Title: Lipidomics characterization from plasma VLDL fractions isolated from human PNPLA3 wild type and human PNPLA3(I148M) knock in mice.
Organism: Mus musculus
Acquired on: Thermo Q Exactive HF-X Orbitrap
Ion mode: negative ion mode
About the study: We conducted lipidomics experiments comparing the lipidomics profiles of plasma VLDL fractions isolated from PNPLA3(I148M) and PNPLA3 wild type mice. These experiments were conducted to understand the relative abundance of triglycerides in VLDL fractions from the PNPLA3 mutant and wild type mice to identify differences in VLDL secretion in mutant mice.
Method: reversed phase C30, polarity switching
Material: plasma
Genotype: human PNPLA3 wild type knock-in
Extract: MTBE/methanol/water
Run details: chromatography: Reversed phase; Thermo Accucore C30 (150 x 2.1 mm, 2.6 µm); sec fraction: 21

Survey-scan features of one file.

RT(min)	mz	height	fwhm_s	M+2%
9.84	249.9637	9.4e4	8	-
9.84	247.7951	7.8e4	28	-
9.85	788.5329	9.7e4	6	-
9.87	658.8196	5.4e4	12	-
9.88	236.9297	1.0e5	12	-
9.90	229.0082	6.3e4	4	-
9.91	262.9894	9.6e4	19	-
9.91	508.8933	5.0e4	7	-
9.92	514.9206	5.3e4	23	-
9.94	249.9638	9.6e4	5	-
9.94	267.0679	8.2e4	26	-
9.95	212.9648	7.4e4	19	-
9.97	484.9548	1.0e5	67	-
9.98	582.8819	8.3e4	27	-
9.98	362.9414	8.0e4	7	-
9.98	355.0874	5.3e4	11	-
10.00	317.0966	6.5e4	13	-
10.01	249.9639	9.3e4	16	-
10.01	325.1844	8.8e4	20	-
10.04	249.2188	8.0e4	8	-
10.04	582.9088	6.8e4	4	-
10.04	534.9321	5.7e4	8	-
10.06	652.8293	6.7e4	20	-
10.07	299.0979	9.1e4	35	-
10.07	540.8573	7.1e4	7	-
10.09	343.1240	9.8e4	55	-
10.09	399.9602	6.9e4	9	-
10.10	248.8294	1.1e5	42	-
10.12	384.9484	7.3e4	27	-
10.12	301.5246	6.7e4	26	-
10.13	838.9482	7.4e4	15	-
10.13	830.6240	7.2e4	7	-
10.15	369.1030	6.4e4	6	-
10.15	362.9414	6.4e4	8	-
10.15	357.0645	5.5e4	6	-
10.19	634.8813	5.4e4	8	-
10.21	229.0508	8.9e4	7	-
10.21	249.1160	8.8e4	11	-
10.22	230.0415	7.0e4	11	-
10.23	250.1599	1.0e5	33	-
10.23	726.6457	9.5e4	15	-
10.23	262.9895	8.8e4	26	-
10.23	294.9538	6.5e4	9	-
10.23	735.5823	5.8e4	26	-
10.25	249.2142	1.1e5	24	-
10.25	367.1351	9.2e4	32	-
10.25	582.9091	6.5e4	7	-
10.25	467.9484	5.4e4	9	-
10.26	568.8927	9.6e4	55	-
10.26	237.0755	6.1e4	6	-
10.28	788.5317	1.1e5	5	-
10.28	249.9638	9.6e4	6	-
10.28	616.8706	6.9e4	23	-
10.29	325.1844	8.5e4	34	-
10.31	249.0100	1.3e5	11	-
10.32	212.9789	1.0e5	52	-
10.32	294.9538	9.8e4	26	-
10.34	702.5879	1.5e5	17	-
10.35	248.7300	1.1e5	35	-
10.35	472.9358	7.5e4	34	-
10.37	769.5724	1.2e5	35	-
10.37	243.0604	7.8e4	19	-
10.40	249.1179	1.0e5	28	-
10.40	311.1691	9.8e4	52	-
10.40	586.8379	5.0e4	4	-
10.43	330.1119	6.7e4	16	-
10.43	301.5246	6.6e4	5	-
10.43	582.9087	5.4e4	7	-
10.44	624.8600	8.3e4	43	-
10.44	267.0679	7.9e4	32	-
10.46	248.9494	2.2e5	11	-
10.46	362.9413	9.6e4	9	-
10.47	247.7953	8.4e4	28	-
10.47	688.9572	5.5e4	11	-
10.49	610.8422	7.6e4	21	-
10.49	421.9425	5.1e4	9	-
10.50	562.8742	1.2e5	41	-
10.50	250.9804	9.8e4	27	-
10.50	314.9092	9.4e4	22	-
10.50	249.9639	9.3e4	14	-
10.50	362.8759	8.6e4	24	-
10.50	456.8975	6.3e4	8	-
10.51	814.6013	7.8e4	19	-
10.51	552.9420	7.3e4	42	-
10.53	280.0898	9.0e4	6	-
10.53	640.8105	6.9e4	12	-
10.54	458.8945	6.8e4	15	-
10.54	642.8073	5.9e4	6	-
10.56	231.0485	6.7e4	9	-
10.56	367.1356	6.0e4	6	-
10.56	492.8563	5.0e4	6	-
10.57	208.0725	7.8e4	4	-
10.59	237.0756	7.6e4	16	-
10.59	582.8819	7.1e4	12	-
10.60	838.9478	9.3e4	24	-
10.60	242.1765	8.6e4	6	-
10.60	372.1272	6.7e4	16	-
10.62	248.7305	1.1e5	16	-
10.62	249.9640	1.1e5	18	-
10.63	353.9548	9.5e4	51	-
10.63	652.8289	7.7e4	41	-
10.65	745.5522	1.1e5	11	-
10.65	514.9212	6.8e4	11	-
10.66	230.0415	7.0e4	28	-
10.69	280.0897	7.4e4	8	-
10.69	227.0280	7.3e4	19	-
10.71	212.9648	6.3e4	27	-
10.72	339.9046	7.2e4	34	-
10.72	688.9583	5.8e4	6	-
10.74	243.0605	7.4e4	20	-
10.74	253.1448	7.1e4	27	-
10.77	727.6002	8.3e4	11	-
10.78	610.8425	7.1e4	11	-
10.78	550.8808	6.9e4	27	-
10.78	287.0984	6.5e4	14	-
10.79	550.9447	5.6e4	13	-
10.81	248.9492	2.1e5	15	-
10.81	208.0726	9.2e4	30	-
10.81	507.2078	6.8e4	5	-
10.81	458.8952	6.7e4	5	-
10.81	534.9319	5.9e4	4	-
10.81	369.1033	5.7e4	7	-
10.82	229.0503	1.1e5	22	-
10.82	236.9299	9.3e4	32	-
10.84	403.0932	9.7e4	57	-
10.88	224.9239	1.1e5	6	-
10.88	242.1765	1.0e5	31	-
10.88	311.1691	6.9e4	27	-
10.90	466.9449	8.8e4	8	-
10.90	362.9414	7.8e4	14	-
10.90	735.5823	6.6e4	8	-
10.90	415.9250	5.9e4	7	-
10.93	248.8282	1.1e5	38	-
10.93	330.1120	1.0e5	38	-
10.93	343.1241	8.0e4	37	-
10.93	287.0693	7.3e4	11	-
10.96	500.9064	8.6e4	9	-
10.96	249.9638	7.9e4	4	-
10.96	680.4143	6.9e4	10	-
10.97	536.8640	9.2e4	42	-
10.97	239.9029	7.0e4	9	-
10.99	845.5897	1.8e5	10	-
10.99	278.1111	9.4e4	8	-
10.99	540.8578	8.5e4	88	-
10.99	372.1271	6.9e4	9	-
10.99	482.9577	6.6e4	5	-
10.99	259.9358	6.2e4	10	-
11.00	237.0757	7.6e4	14	-
11.00	640.8100	6.7e4	13	-
11.02	552.9418	6.8e4	10	-
11.03	262.9896	8.6e4	44	-
11.05	642.8071	7.0e4	12	-
11.05	840.9457	4.9e4	10	-
11.06	353.9548	9.6e4	43	-
11.09	304.9144	5.7e4	8	-
11.10	562.8743	8.6e4	14	-
11.13	248.7300	1.0e5	9	-
11.15	484.9549	6.9e4	9	-
11.16	624.8603	9.9e4	20	-
11.16	219.0983	6.6e4	18	-
11.18	294.9539	1.3e5	16	-
11.18	267.0679	6.6e4	10	-
11.18	346.9973	6.5e4	15	-
11.18	362.9414	5.6e4	5	-
11.19	250.9805	8.1e4	50	-
11.19	357.0641	7.2e4	7	-
11.21	224.9206	1.4e5	26	-
11.21	384.9484	9.2e4	62	-
11.21	299.0979	8.6e4	70	-
11.21	550.9450	7.6e4	11	-
11.22	339.9043	8.4e4	10	-
11.22	702.5884	6.4e4	13	-
11.24	236.9298	1.3e5	33	-
11.24	800.5460	1.3e5	14	-
11.25	230.0414	8.0e4	21	-
11.25	439.4159	6.5e4	11	-
11.25	458.8948	6.1e4	14	-
11.25	556.8745	6.0e4	9	-
11.27	300.0812	6.5e4	8	-
11.27	640.8106	6.5e4	14	-
11.28	311.1690	8.5e4	18	-
11.28	610.8425	6.8e4	6	-
11.30	582.8819	8.2e4	31	-
11.30	801.5491	6.9e4	11	-
11.31	378.9186	2.0e5	17	-
11.31	359.1081	1.1e5	65	-
11.31	550.8803	8.6e4	34	-
11.33	726.6469	7.1e4	13	-
11.33	367.1349	6.2e4	4	-
11.33	287.0692	6.0e4	8	-
11.34	208.0725	7.7e4	8	-
11.35	701.5850	8.3e4	22	-
11.37	248.8315	1.1e5	28	-
11.37	536.8643	1.0e5	21	-
11.38	249.0098	1.1e5	8	-
11.40	850.5604	1.1e5	13	-
11.41	560.8762	2.1e5	8	-
11.41	314.9094	1.2e5	11	-
11.43	552.9422	6.7e4	8	-
11.44	652.8288	9.9e4	18	-
